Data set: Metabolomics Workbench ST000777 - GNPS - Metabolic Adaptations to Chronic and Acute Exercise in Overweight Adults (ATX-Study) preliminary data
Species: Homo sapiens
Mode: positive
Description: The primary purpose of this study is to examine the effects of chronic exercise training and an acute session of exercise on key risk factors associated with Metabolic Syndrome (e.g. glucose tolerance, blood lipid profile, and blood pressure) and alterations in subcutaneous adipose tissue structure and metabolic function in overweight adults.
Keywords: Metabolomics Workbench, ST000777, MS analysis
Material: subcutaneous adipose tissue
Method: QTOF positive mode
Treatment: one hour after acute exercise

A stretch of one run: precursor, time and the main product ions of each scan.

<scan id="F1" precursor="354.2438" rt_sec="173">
<mzs>88.1138 249.1051 354.2387 293.9044 337.2958 252.1664 225.1168 319.2270 249.0874 59.0637 231.9530 117.0117</mzs>
<intensities>100 67 64 58 47 41 38 30 13 13 13 9</intensities>
</scan>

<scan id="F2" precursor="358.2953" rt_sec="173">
<mzs>341.0955 358.2953 229.0404 298.2682 228.1001 88.1131 152.0590 265.0589 256.9659</mzs>
<intensities>100 43 10 7 5 4 4 3 2</intensities>
</scan>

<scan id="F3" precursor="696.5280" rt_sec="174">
<mzs>696.5206 581.5468 309.2748 679.5010 636.3599</mzs>
<intensities>100 44 39 3 3</intensities>
</scan>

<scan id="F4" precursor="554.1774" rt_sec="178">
<mzs>371.0983 355.0707 554.1713 281.0497 266.9959 207.0324 429.0905 429.1037 149.0384 223.0666 297.0861 537.2062 223.0560 537.1588 537.4443 341.0142 73.0514</mzs>
<intensities>100 67 60 33 23 20 11 11 10 10 9 7 5 5 4 4 3</intensities>
</scan>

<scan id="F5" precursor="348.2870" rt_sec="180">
<mzs>348.2872 331.0005 98.9842 252.9985 176.9887 174.9913 254.9992 113.0596 313.2459</mzs>
<intensities>100 72 32 17 17 9 8 5 5</intensities>
</scan>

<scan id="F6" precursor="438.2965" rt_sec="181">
<mzs>421.3472 438.2922 169.0251 421.2627 239.1467 113.0043 421.2815 100.1129</mzs>
<intensities>100 99 99 96 27 17 13 3</intensities>
</scan>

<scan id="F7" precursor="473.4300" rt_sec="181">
<mzs>473.4240 413.2638 88.1133 428.2970 316.1773 316.1911 234.1876 415.2822 315.1724 278.2245 133.0860</mzs>
<intensities>100 34 27 13 6 6 4 4 3 3 2</intensities>
</scan>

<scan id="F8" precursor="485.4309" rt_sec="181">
<mzs>485.4319 323.2283 100.1135 425.2671 425.2229 83.0878 405.2308 326.2875 324.2206 307.2509 379.2202 365.2108 55.0595</mzs>
<intensities>100 34 28 15 13 9 8 6 6 5 2 2 1</intensities>
</scan>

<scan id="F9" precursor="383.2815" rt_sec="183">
<mzs>323.2249 324.2348</mzs>
<intensities>100 3</intensities>
</scan>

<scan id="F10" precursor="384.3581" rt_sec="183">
<mzs>324.2263 255.1227 227.1281 165.0898 121.0641 73.0294 323.2262 384.3594 57.0725 59.0629 367.2514 272.1580 367.3130 209.1163 89.0589 133.0828 288.9380 102.1260 88.1171</mzs>
<intensities>100 81 58 17 16 16 15 10 10 9 9 6 5 3 3 3 3 2 2</intensities>
</scan>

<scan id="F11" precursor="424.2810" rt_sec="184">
<mzs>323.2274 424.2850 350.3381 239.1473 351.3453 123.1177 407.3409 407.4093 383.2934 185.1524 237.1501 81.0719 383.2560 364.2552 58.0713 84.0837 89.0610 58.0667 85.0939</mzs>
<intensities>100 36 30 27 22 21 15 13 12 10 8 8 7 7 7 6 5 5 5</intensities>
</scan>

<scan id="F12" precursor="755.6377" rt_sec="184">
<mzs>755.6365 695.4990 411.2429 329.2403 711.5305 667.5128 738.5978 607.4930 711.5063 471.2654 667.5384 323.2291 738.6243 309.2131 682.5279 471.2461 738.5541 665.5057</mzs>
<intensities>100 13 9 5 5 4 3 2 2 2 2 1 1 1 1 1 1 1</intensities>
</scan>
